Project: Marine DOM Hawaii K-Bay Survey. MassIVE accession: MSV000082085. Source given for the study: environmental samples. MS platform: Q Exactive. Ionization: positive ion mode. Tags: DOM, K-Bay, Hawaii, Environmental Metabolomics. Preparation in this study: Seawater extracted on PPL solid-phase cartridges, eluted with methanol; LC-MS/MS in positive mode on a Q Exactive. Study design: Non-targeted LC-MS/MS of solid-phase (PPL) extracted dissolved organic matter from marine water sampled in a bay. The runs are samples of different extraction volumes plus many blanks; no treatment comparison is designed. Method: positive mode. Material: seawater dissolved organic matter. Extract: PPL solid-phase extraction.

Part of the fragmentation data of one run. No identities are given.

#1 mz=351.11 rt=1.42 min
244.097 14
289.117 15
305.108 13
306.143 13
307.129 15
333.106 42
333.144 13
334.097 42
335.122 26
351.114 100

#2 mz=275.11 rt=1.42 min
126.055 19
138.055 81
139.086 29
144.066 18
168.066 16
181.097 14
210.950 13
234.951 99
257.967 16
275.108 100

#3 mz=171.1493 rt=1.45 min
89.071 30
89.940 16
97.008 18
107.950 19
125.961 20
130.008 16
130.966 50
148.018 26
148.977 100
171.149 38

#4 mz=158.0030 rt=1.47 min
78.997 10
97.008 40
106.992 45
125.002 100
128.951 13
135.945 6
146.961 9
153.956 5

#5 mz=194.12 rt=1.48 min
89.060 31
107.049 4
133.086 8
135.044 53
136.047 6
194.118 100

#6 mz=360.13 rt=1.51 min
173.096 22
233.080 30
261.077 26
261.110 29
279.086 36
297.095 38
307.081 35
307.117 31
325.091 100
326.095 24

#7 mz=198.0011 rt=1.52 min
97.008 9
106.992 27
125.003 58
156.975 8
158.003 33
174.985 100
175.984 6
176.013 20
179.990 4
198.001 37

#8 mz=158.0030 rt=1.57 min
78.997 10
97.008 40
106.992 45
125.002 100
128.951 13
135.945 7
146.961 9
153.956 5

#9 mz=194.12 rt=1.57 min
89.060 36
107.049 4
107.070 2
133.086 9
135.044 54
136.047 6
194.118 100

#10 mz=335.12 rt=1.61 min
180.102 9
272.126 8
290.102 14
291.134 9
300.089 11
317.112 26
317.147 13
318.101 14
318.138 21
335.123 100

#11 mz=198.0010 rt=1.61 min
97.008 8
106.992 25
125.003 51
156.975 7
158.003 27
174.985 100
175.984 6
176.013 18
198.001 32

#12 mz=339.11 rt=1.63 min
173.096 16
277.116 28
293.109 33
294.098 34
321.107 71
321.141 19
322.093 66
322.132 41
323.121 34
339.115 100

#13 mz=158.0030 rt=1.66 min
78.997 9
97.008 41
106.992 46
125.003 100
128.951 14
135.945 7
146.961 9
153.956 5

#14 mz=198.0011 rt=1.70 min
97.008 9
106.992 28
125.003 54
156.975 7
158.003 29
174.985 100
175.984 7
176.013 19
179.990 5
198.001 35

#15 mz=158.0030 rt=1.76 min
78.997 10
97.008 41
106.992 45
125.002 100
128.951 14
135.945 7
146.961 9
153.956 5

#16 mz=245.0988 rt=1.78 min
83.049 4
85.029 4
86.097 4
110.060 3
124.022 5
125.060 4
169.047 4
170.082 5
223.059 3
245.099 100

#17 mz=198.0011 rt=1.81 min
97.008 9
106.992 31
125.003 66
156.975 8
158.003 36
166.086 6
174.985 100
175.984 6
176.013 21
198.001 36

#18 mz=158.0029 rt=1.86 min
78.997 9
97.008 41
106.992 45
125.003 100
128.951 14
135.945 7
146.961 10
153.956 5

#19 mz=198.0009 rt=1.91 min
97.008 9
106.992 32
125.003 72
156.975 7
158.003 40
166.086 12
174.985 100
175.984 7
176.013 22
198.001 36

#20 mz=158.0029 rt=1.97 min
78.997 9
97.008 41
106.992 45
125.002 100
128.951 14
135.945 7
146.961 10
153.956 5

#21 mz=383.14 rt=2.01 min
320.115 44
347.119 42
348.110 48
349.095 38
349.130 37
365.087 54
365.133 57
366.117 100
366.155 47
383.137 93

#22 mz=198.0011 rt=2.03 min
97.008 12
106.992 42
125.003 82
156.975 6
158.003 44
166.086 34
174.985 100
175.984 6
176.013 26
198.001 35

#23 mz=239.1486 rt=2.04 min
89.060 100
133.086 49
150.091 5
176.107 9
194.081 10
194.118 9
221.129 15
222.077 10
222.112 24
222.150 10

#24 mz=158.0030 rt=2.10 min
78.997 9
97.008 42
106.992 44
125.002 100
128.951 14
135.945 7
146.961 10
153.956 5

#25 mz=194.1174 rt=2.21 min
107.049 5
135.044 52
136.047 6
148.112 4
176.107 5
194.118 100

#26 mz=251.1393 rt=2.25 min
104.107 14
146.060 9
193.085 13
206.082 8
207.113 6
233.093 6
233.128 18
234.076 6
234.112 100
251.139 90

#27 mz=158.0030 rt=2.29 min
78.997 9
97.008 41
106.992 44
125.002 100
128.951 13
135.945 7
146.961 9
153.956 5

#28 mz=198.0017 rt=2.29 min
97.008 12
100.076 6
106.992 49
125.002 100
156.975 8
158.003 49
174.985 91
175.985 6
176.013 30
198.001 28

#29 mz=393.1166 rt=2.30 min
329.106 12
331.124 11
347.121 11
348.111 11
375.115 31
375.155 11
376.106 29
376.150 48
377.133 12
393.116 100

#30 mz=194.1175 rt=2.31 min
107.049 4
135.044 51
136.047 6
176.107 4
194.118 100

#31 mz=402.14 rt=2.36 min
229.086 36
275.090 33
303.085 50
321.096 71
339.108 51
349.090 71
349.125 54
367.101 100
368.103 37
385.109 34

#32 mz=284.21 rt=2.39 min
89.060 67
133.086 62
177.091 8
177.111 10
193.086 7
221.081 7
239.149 100
240.152 17
266.103 9
267.133 11

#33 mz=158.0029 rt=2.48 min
78.997 9
97.008 41
106.992 45
125.002 100
128.951 13
135.945 7
146.961 9
153.956 5

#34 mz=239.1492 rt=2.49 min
89.060 100
90.063 8
133.086 39
150.091 5
176.107 6
194.081 6
194.118 5
204.102 9
221.128 8
222.113 17

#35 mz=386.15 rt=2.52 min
173.097 32
189.091 30
243.102 31
287.091 31
305.102 67
323.114 43
333.095 45
333.133 41
351.108 100
369.116 60

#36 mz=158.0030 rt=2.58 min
78.997 10
97.008 41
106.992 44
125.002 100
128.951 13
135.945 7
146.961 9
153.956 5

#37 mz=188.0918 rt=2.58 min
96.044 16
100.039 26
100.076 10
102.091 11
114.055 11
142.050 25
142.086 100
143.090 10
146.081 50
170.081 19

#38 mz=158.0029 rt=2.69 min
78.997 9
97.008 41
106.992 44
125.003 100
128.951 13
135.945 7
146.961 9
153.956 5

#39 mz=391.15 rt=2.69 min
149.023 100
150.027 9
167.034 9
374.122 5
391.145 19

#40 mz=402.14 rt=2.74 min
275.091 47
303.085 55
303.122 48
321.096 85
339.108 58
349.093 74
349.126 66
367.099 100
367.146 50
385.111 40

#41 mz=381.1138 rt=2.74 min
317.104 40
335.117 33
336.105 34
346.094 33
346.130 37
363.110 66
364.097 44
364.143 66
365.130 39
381.118 100

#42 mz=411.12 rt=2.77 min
329.101 52
331.119 52
348.108 54
375.110 64
376.101 55
377.125 61
393.118 71
394.115 60
394.162 54
411.123 100

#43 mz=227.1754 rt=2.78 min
83.086 5
100.112 100
101.115 8
209.165 29
210.169 6
227.175 44

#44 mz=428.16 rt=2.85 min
301.106 42
319.118 41
329.102 49
347.113 65
357.134 38
365.125 44
375.106 74
375.146 31
393.119 100
411.128 65

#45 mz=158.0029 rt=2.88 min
78.997 9
97.008 42
106.992 44
125.003 100
128.951 14
135.945 7
146.961 9
153.956 5

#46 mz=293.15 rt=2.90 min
124.076 8
206.118 23
230.118 9
247.144 12
248.128 6
258.112 7
275.101 9
275.139 24
276.123 26
293.150 100

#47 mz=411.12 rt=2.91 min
285.112 61
331.119 87
347.112 73
348.107 54
349.131 71
377.124 100
393.118 70
394.115 78
395.139 82
411.119 83

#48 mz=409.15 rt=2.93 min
109.065 34
364.143 33
373.134 34
374.126 39
375.109 32
375.147 28
391.105 41
391.150 75
392.140 100
393.116 48

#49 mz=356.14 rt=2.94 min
130.159 49
189.091 46
247.096 54
275.091 70
275.128 53
293.104 70
321.097 90
321.134 69
338.123 61
339.106 100

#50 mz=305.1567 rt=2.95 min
95.049 1
109.065 1
122.060 1
125.060 1
157.102 1
261.124 1
271.084 1
287.136 1
288.126 2
305.156 100

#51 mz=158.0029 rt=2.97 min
78.997 10
97.008 43
106.992 46
125.003 100
128.951 13
135.945 6
146.961 10
153.956 5

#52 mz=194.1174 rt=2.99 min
107.049 4
135.044 54
135.080 3
136.048 5
149.060 2
149.096 3
150.091 6
176.070 2
177.103 3
194.118 100

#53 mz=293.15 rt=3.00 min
124.076 6
247.143 5
248.127 9
249.123 5
258.114 6
275.102 7
275.138 28
276.087 6
276.123 24
293.150 100

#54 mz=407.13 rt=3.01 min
344.115 18
346.134 15
361.131 18
362.128 27
363.151 15
371.116 16
389.128 39
390.116 41
390.170 27
407.135 100

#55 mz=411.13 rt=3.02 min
285.112 58
313.106 55
331.118 76
347.114 61
375.112 55
377.123 100
393.115 82
394.115 56
394.161 73
395.137 81

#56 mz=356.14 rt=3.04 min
182.081 52
229.086 66
247.096 62
275.089 79
293.103 92
311.002 74
321.098 100
321.130 83
338.126 57
339.108 99

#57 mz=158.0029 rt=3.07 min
78.997 9
97.008 42
106.992 44
125.002 100
128.951 13
135.945 6
146.961 9
153.956 5

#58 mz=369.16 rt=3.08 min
111.044 53
259.095 53
289.108 62
305.103 60
335.113 86
351.108 71
352.100 100
352.139 78
353.123 82
369.158 95

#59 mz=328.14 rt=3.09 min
103.039 62
118.086 98
201.091 75
219.102 77
247.096 83
265.105 88
293.103 100
310.128 77
311.111 76
328.143 96

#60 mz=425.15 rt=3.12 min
343.119 54
345.134 55
361.130 60
362.125 58
373.129 62
390.121 56
391.103 80
391.147 77
407.136 79
408.125 100

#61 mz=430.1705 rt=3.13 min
303.122 48
313.106 49
331.117 100
349.094 62
349.125 59
359.112 48
367.099 51
377.124 88
395.095 54
395.139 99

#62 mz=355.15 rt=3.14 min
291.124 57
292.119 60
310.129 46
311.159 61
320.115 75
321.099 60
321.134 46
337.135 58
338.124 100
339.109 65

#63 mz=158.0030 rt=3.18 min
78.997 9
97.008 42
106.992 44
125.002 100
128.951 13
135.945 6
146.961 9
153.956 4

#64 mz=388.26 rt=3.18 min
89.060 100
133.086 66
177.112 21
289.107 17
307.116 19
335.111 19
353.086 10
353.124 26
371.122 11
371.228 25

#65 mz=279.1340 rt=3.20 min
147.092 15
173.096 13
233.129 12
234.112 28
247.108 15
248.092 13
261.123 31
262.107 37
262.144 16
279.133 100

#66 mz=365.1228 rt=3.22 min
273.112 21
301.107 27
302.104 19
319.120 28
330.137 21
347.117 41
347.161 21
348.104 29
348.148 42
365.124 100

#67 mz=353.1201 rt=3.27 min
173.096 28
215.108 26
243.102 30
289.109 32
335.117 47
335.158 30
336.106 59
336.144 47
337.133 31
353.123 100

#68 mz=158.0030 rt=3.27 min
78.997 9
97.008 41
106.992 44
125.002 100
128.951 14
135.945 7
146.961 10
153.956 5

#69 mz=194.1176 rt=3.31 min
107.049 4
107.085 3
135.044 56
136.047 6
138.066 5
149.060 2
149.096 3
150.091 4
176.071 2
194.118 100

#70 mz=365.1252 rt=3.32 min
303.124 52
304.120 55
322.131 38
331.120 42
332.114 55
333.135 35
349.134 70
350.125 100
350.163 41
351.150 47

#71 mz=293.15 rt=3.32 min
124.076 14
138.091 9
230.117 12
247.148 9
248.128 16
258.113 9
261.124 9
275.138 26
276.123 33
293.149 100

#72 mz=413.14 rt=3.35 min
315.122 60
333.096 52
333.133 69
361.128 85
378.118 59
379.094 79
379.142 100
396.128 51
397.112 63
397.159 65

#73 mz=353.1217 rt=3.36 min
173.097 33
289.108 51
307.117 34
308.114 33
335.117 67
335.158 37
336.109 67
336.146 62
337.130 35
353.123 100

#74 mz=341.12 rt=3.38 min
87.044 63
89.060 67
103.039 91
278.104 62
307.118 76
323.113 59
324.108 100
324.146 63
325.129 70
341.122 85

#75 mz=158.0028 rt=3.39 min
78.997 9
97.008 39
106.992 43
125.003 100
128.951 13
135.945 6
146.961 8
153.956 5

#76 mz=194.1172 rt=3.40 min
107.049 5
107.086 3
135.044 55
135.080 3
136.047 6
149.060 3
149.096 3
150.092 3
194.118 100

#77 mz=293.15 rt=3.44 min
124.076 16
173.096 8
230.118 12
247.146 8
248.128 14
258.112 11
275.139 56
276.087 9
276.123 36
293.149 100

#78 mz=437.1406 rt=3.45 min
311.128 18
339.121 18
373.130 21
374.126 21
402.163 18
403.141 19
419.136 38
420.122 29
420.173 23
437.142 100

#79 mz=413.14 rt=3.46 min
287.127 48
315.121 55
331.118 50
333.097 46
333.133 71
351.141 45
361.128 75
379.096 63
379.142 100
397.106 49

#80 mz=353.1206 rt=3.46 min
289.108 47
290.104 35
318.101 40
318.136 38
319.119 38
335.113 56
336.108 75
336.145 66
337.130 51
353.123 100

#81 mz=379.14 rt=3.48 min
227.107 18
315.124 17
316.120 17
317.143 15
333.136 20
334.130 18
361.132 33
362.122 34
362.167 20
379.140 100

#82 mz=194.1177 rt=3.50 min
107.049 4
107.086 3
135.044 57
135.080 3
136.047 7
149.060 2
149.096 3
150.091 5
178.086 3
194.117 100

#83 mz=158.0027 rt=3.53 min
78.997 9
97.008 43
106.992 45
125.003 100
128.951 13
135.945 6
146.961 9
153.956 5

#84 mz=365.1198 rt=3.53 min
259.097 19
301.108 23
319.120 22
320.152 21
347.115 36
347.159 21
348.107 20
348.146 38
349.134 25
365.123 100

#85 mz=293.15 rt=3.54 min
124.076 11
145.101 8
187.112 8
230.117 21
234.113 7
247.143 11
248.127 22
275.138 31
276.122 73
293.149 100

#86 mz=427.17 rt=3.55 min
150.078 86
329.101 41
347.112 62
347.150 46
365.123 44
375.104 60
375.150 48
393.113 100
393.165 55
411.125 53

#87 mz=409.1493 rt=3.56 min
283.131 23
327.123 24
329.139 32
345.138 26
373.126 25
374.124 31
375.150 26
391.143 38
392.132 45
409.150 100

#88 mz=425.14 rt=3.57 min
327.122 46
345.134 62
361.129 46
363.147 46
373.129 72
389.119 47
391.142 97
407.135 72
409.157 65
425.135 100

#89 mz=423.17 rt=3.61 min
109.065 34
315.124 39
359.112 43
361.127 47
389.123 58
405.121 50
405.167 38
406.155 74
407.134 46
423.176 100

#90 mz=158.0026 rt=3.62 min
78.997 9
97.008 38
106.992 43
125.003 100
128.951 13
135.945 7
146.961 8
153.956 5

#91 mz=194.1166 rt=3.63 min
93.070 2
107.049 5
107.086 2
135.044 53
135.080 3
136.047 6
149.096 3
150.092 3
194.117 100

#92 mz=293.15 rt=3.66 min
124.076 12
138.091 10
230.117 18
248.127 33
250.143 10
258.111 10
275.137 23
276.088 11
276.122 89
293.148 100

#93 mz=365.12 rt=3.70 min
173.096 22
273.113 20
301.107 22
301.143 20
329.140 20
347.115 37
347.157 25
348.107 32
348.145 41
365.122 100

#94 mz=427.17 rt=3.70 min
301.107 41
329.100 44
329.138 65
347.113 69
347.144 58
365.123 49
375.101 56
375.149 63
393.113 100
393.164 62

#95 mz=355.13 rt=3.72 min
203.106 52
231.101 55
273.112 63
275.128 62
291.123 73
319.119 57
321.133 93
337.132 74
338.123 100
339.145 83

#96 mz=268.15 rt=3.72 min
86.097 67
136.039 65
151.039 86
163.076 61
177.091 52
180.138 77
190.122 65
205.085 54
208.133 100
252.121 91

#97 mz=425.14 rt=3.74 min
299.128 62
327.122 55
345.134 90
361.128 49
373.129 71
389.123 47
391.143 100
407.130 67
409.155 83
425.134 95

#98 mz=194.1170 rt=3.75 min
107.049 4
107.086 3
135.044 50
135.080 3
136.047 6
149.060 2
149.096 3
150.091 2
176.107 3
194.117 100

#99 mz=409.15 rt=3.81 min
299.127 25
327.122 22
329.139 27
345.135 25
346.131 28
373.128 26
375.147 22
391.142 38
392.133 47
409.147 100

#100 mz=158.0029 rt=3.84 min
78.997 9
97.008 41
106.992 45
125.003 100
128.951 13
135.945 6
146.961 9
153.956 4
